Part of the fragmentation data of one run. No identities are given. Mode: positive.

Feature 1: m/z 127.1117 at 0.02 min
109.065   12 | 109.101   100 | 127.112   17

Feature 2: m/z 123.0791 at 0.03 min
105.034   86 | 105.070   4 | 123.080   100

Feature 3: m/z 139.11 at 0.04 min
111.044   5 | 121.028   100 | 121.065   4 | 121.101   13 | 139.112   29

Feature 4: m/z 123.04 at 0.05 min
105.034   100 | 105.045   16

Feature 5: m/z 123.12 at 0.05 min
105.034   68 | 108.058   3 | 123.117   100

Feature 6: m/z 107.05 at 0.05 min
105.045   8 | 105.070   36 | 107.049   100

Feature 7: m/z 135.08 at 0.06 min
105.070   8 | 107.049   38 | 107.086   100 | 109.065   6 | 117.070   7 | 135.080   43

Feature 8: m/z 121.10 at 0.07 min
103.054   41 | 105.070   54 | 111.044   6 | 119.085   5 | 121.101   100

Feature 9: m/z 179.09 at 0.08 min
105.034   10 | 119.086   7 | 137.082   100 | 161.096   12 | 179.087   7 | 179.091   8

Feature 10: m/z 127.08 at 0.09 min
109.029   5 | 109.065   12 | 109.101   100

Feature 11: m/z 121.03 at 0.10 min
103.055   51 | 105.070   50 | 119.086   10 | 121.028   100

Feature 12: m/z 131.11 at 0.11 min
103.055   69 | 131.107   100

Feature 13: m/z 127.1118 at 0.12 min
109.065   14 | 109.101   100 | 127.112   21

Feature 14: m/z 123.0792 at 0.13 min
105.034   85 | 123.080   100

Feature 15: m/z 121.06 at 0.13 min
103.055   67 | 105.045   14 | 105.070   100

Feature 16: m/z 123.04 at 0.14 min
105.034   100 | 105.071   5

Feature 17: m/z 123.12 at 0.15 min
105.034   83 | 105.045   11 | 108.057   4 | 123.117   100

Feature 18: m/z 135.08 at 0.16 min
105.070   11 | 107.049   40 | 107.086   100 | 109.065   6 | 117.070   6 | 119.086   7 | 135.080   41

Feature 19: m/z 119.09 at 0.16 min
104.062   14 | 117.070   100

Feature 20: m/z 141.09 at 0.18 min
113.096   7 | 123.044   6 | 123.081   37 | 123.117   100 | 141.091   54

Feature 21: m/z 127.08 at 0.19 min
109.065   14 | 109.101   100

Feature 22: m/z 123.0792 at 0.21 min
105.034   67 | 105.070   3 | 123.080   100

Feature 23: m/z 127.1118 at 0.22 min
109.029   4 | 109.065   10 | 109.101   100 | 127.112   17

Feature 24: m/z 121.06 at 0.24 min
103.054   93 | 105.045   10 | 105.070   100

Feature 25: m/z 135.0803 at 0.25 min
105.070   7 | 107.049   45 | 107.086   100 | 109.065   5 | 119.085   7 | 135.080   48

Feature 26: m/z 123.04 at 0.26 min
105.034   100

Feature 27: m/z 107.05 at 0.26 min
105.045   9 | 105.070   40 | 107.049   100

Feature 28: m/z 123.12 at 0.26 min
105.034   75 | 105.045   11 | 123.117   100

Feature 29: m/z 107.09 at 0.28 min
105.045   16 | 105.070   100

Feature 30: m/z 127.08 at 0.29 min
109.065   13 | 109.101   100

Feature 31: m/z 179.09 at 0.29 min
105.034   10 | 119.086   8 | 137.082   100 | 161.096   10 | 179.091   11

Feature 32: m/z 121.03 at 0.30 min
103.055   77 | 105.045   11 | 105.070   55 | 121.029   100

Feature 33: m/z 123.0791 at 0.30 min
105.034   78 | 108.057   6 | 123.080   100

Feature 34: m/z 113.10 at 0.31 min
113.023   12 | 113.060   88 | 113.096   100

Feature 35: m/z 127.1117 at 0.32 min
109.065   12 | 109.101   100 | 127.112   18

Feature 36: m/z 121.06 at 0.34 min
103.055   100 | 105.045   10 | 105.070   89 | 119.085   14

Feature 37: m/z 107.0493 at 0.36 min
100.138   2 | 104.884   2 | 105.045   7 | 105.070   35 | 107.049   100

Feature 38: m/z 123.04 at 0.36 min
105.034   100

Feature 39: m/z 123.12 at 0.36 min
105.034   72 | 123.117   100

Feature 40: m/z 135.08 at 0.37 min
105.070   10 | 107.049   42 | 107.086   100 | 117.070   6 | 119.086   9 | 135.080   41

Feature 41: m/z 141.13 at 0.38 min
112.107   5 | 113.096   6 | 123.081   50 | 123.117   100 | 141.127   47

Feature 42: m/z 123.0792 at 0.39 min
105.034   65 | 108.057   5 | 123.080   100

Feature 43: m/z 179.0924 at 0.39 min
105.034   7 | 119.086   8 | 137.082   100 | 161.096   8 | 179.091   15

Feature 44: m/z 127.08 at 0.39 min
109.065   13 | 109.101   100

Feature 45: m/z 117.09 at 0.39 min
108.378   10 | 115.054   100 | 117.091   94

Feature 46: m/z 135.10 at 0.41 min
105.070   8 | 107.049   32 | 107.086   100 | 119.086   6

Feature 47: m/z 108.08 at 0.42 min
106.074   6 | 108.081   100

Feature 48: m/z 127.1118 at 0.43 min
109.065   12 | 109.101   100 | 127.112   20

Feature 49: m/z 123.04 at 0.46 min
105.034   100

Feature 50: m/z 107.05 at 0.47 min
105.045   9 | 105.070   36 | 107.049   100

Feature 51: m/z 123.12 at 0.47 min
105.034   63 | 123.117   100

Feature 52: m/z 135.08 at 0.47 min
105.070   9 | 107.049   41 | 107.086   100 | 119.086   9 | 135.080   47

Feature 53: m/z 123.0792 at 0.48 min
105.034   81 | 108.058   5 | 123.080   100

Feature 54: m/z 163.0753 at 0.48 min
105.034   58 | 105.070   9 | 107.086   15 | 117.070   17 | 121.065   19 | 121.101   9 | 123.080   11 | 133.028   4 | 135.044   9 | 135.080   15 | 135.117   5 | 145.065   31 | 147.080   10 | 163.075   100

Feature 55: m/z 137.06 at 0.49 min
109.065   82 | 109.101   28 | 119.049   21 | 119.086   8 | 137.060   100

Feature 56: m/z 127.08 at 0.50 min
109.065   14 | 109.101   100

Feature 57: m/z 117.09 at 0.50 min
115.054   100 | 117.091   81

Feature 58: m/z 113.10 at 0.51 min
112.982   5 | 113.024   10 | 113.060   100 | 113.096   91

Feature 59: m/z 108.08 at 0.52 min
103.993   6 | 106.074   6 | 108.081   100

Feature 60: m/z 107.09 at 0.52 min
105.045   31 | 105.070   100

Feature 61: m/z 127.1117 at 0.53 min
109.029   4 | 109.065   12 | 109.101   100 | 127.112   17

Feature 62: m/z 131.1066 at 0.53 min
107.951   100 | 112.956   5 | 113.964   14 | 115.964   22 | 125.961   62

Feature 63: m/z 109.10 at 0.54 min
103.901   2 | 104.008   2 | 107.050   2 | 107.086   3 | 109.101   100

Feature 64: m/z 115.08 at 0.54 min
108.958   84 | 109.959   100

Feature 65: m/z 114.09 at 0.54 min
108.958   13 | 114.092   100

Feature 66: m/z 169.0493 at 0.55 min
109.029   29 | 109.065   6 | 111.008   5 | 111.044   4 | 123.080   8 | 125.060   4 | 126.031   16 | 133.065   6 | 141.054   100 | 151.075   8 | 154.026   5 | 169.049   78

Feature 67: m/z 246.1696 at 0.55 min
104.107   100 | 109.065   5 | 123.080   9 | 125.060   8 | 151.075   11 | 153.091   10 | 165.091   14 | 169.086   8 | 169.122   4 | 183.101   33 | 193.086   10 | 193.122   9 | 211.096   17 | 211.133   13

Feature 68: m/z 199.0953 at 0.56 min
107.086   13 | 109.065   11 | 111.081   18 | 111.117   9 | 121.065   21 | 123.044   12 | 135.080   33 | 139.075   20 | 140.047   43 | 153.091   25 | 155.070   10 | 163.075   28 | 181.086   100 | 199.094   43

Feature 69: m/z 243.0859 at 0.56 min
109.065   14 | 123.044   14 | 137.060   17 | 140.047   64 | 149.096   14 | 155.070   100 | 165.054   25 | 179.070   14 | 181.049   78 | 193.049   38 | 195.065   21 | 207.065   32 | 215.059   21 | 225.075   14

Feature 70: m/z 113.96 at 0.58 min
108.958   5 | 111.039   3 | 113.964   100

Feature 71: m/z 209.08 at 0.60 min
107.086   12 | 109.065   22 | 123.080   25 | 133.101   11 | 145.101   11 | 149.060   11 | 149.096   21 | 151.075   20 | 151.112   17 | 163.111   11 | 177.054   11 | 191.106   11 | 203.938   17 | 209.078   100

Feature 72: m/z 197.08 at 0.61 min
109.065   16 | 109.101   11 | 119.086   11 | 125.060   35 | 133.101   12 | 137.060   19 | 137.096   18 | 151.039   100 | 151.075   21 | 151.111   14 | 161.096   11 | 179.070   61 | 179.106   24 | 197.080   43

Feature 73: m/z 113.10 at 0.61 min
102.033   1 | 111.039   1 | 113.096   100

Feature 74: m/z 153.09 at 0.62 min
107.049   58 | 107.086   53 | 109.065   12 | 109.101   18 | 110.036   7 | 111.044   100 | 111.081   27 | 125.060   99 | 125.096   12 | 129.986   8 | 135.044   13 | 135.080   26 | 135.117   15 | 153.091   43

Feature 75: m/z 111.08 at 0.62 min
111.044   31 | 111.081   100

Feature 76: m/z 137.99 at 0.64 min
114.971   100 | 120.045   6 | 137.987   66

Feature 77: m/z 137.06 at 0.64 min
109.065   64 | 109.101   10 | 119.049   13 | 119.086   4 | 122.036   11 | 137.060   100

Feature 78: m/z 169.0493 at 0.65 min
109.029   30 | 109.065   4 | 111.008   5 | 111.044   4 | 123.080   8 | 126.031   18 | 141.054   100 | 151.075   4 | 154.026   7 | 169.049   79

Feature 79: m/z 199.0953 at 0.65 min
107.086   8 | 111.081   14 | 111.117   7 | 121.065   17 | 123.044   8 | 135.080   23 | 139.075   16 | 140.047   28 | 153.091   18 | 155.070   7 | 163.075   20 | 166.062   7 | 181.086   100 | 199.094   51

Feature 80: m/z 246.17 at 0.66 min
104.107   100 | 109.065   22 | 123.080   17 | 125.060   17 | 151.075   33 | 153.091   37 | 165.091   34 | 169.086   20 | 169.122   24 | 183.101   52 | 193.085   32 | 193.122   32 | 211.097   32 | 211.132   46

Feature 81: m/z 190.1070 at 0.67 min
109.065   15 | 111.044   5 | 115.971   4 | 127.075   13 | 137.060   92 | 138.986   17 | 155.070   50 | 155.107   9 | 166.980   33 | 173.081   100

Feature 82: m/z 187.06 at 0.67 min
105.070   5 | 109.029   5 | 123.081   44 | 127.039   41 | 127.075   5 | 141.054   17 | 141.091   8 | 151.075   17 | 155.034   100 | 169.086   9 | 187.060   5

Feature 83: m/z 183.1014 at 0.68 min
109.101   15 | 113.964   32 | 119.086   20 | 123.080   59 | 125.060   91 | 127.075   15 | 133.028   18 | 137.096   63 | 141.091   12 | 141.958   11 | 147.080   26 | 155.106   32 | 165.091   100 | 183.101   73

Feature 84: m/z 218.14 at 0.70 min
123.080   6 | 127.075   6 | 137.096   6 | 155.106   12 | 165.091   25 | 183.101   100 | 194.943   27

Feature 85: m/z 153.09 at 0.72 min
107.049   7 | 107.086   46 | 109.065   13 | 109.101   19 | 110.037   11 | 111.044   97 | 111.081   27 | 125.060   100 | 125.096   15 | 129.986   9 | 135.044   5 | 135.080   30 | 135.117   16 | 153.091   45

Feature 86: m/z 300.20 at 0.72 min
133.086   100 | 177.112   17 | 195.122   6 | 239.149   6 | 282.139   6 | 283.175   19

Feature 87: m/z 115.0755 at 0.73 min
114.972   13 | 115.039   2 | 115.075   100 | 115.095   19

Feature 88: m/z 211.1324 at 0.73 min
109.065   90 | 125.060   37 | 133.101   54 | 135.080   90 | 149.059   38 | 151.075   42 | 151.112   61 | 153.091   96 | 165.091   46 | 169.122   100 | 175.112   38 | 193.086   79 | 193.121   60 | 200.918   65

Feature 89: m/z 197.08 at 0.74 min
109.065   13 | 109.102   10 | 119.086   10 | 125.060   31 | 133.101   11 | 137.060   11 | 137.096   21 | 151.039   100 | 151.075   15 | 151.112   11 | 161.096   13 | 179.070   51 | 179.106   26 | 197.080   28

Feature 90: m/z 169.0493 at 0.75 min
109.029   28 | 111.008   5 | 111.044   5 | 123.081   6 | 126.031   17 | 141.054   100 | 154.026   7 | 169.049   76

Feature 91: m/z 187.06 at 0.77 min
109.029   5 | 123.081   22 | 127.039   42 | 141.054   17 | 141.091   5 | 151.075   9 | 155.034   100 | 169.049   5 | 169.086   4 | 187.060   5

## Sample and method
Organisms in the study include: Homo sapiens, Felis catus
Mass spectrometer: qExactive
Study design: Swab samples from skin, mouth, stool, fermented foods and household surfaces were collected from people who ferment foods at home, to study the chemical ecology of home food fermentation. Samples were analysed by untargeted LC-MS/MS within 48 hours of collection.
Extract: 70% methanol swab extract
Method: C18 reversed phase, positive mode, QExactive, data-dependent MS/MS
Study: Fermentation Festival Samples GNPS
Repository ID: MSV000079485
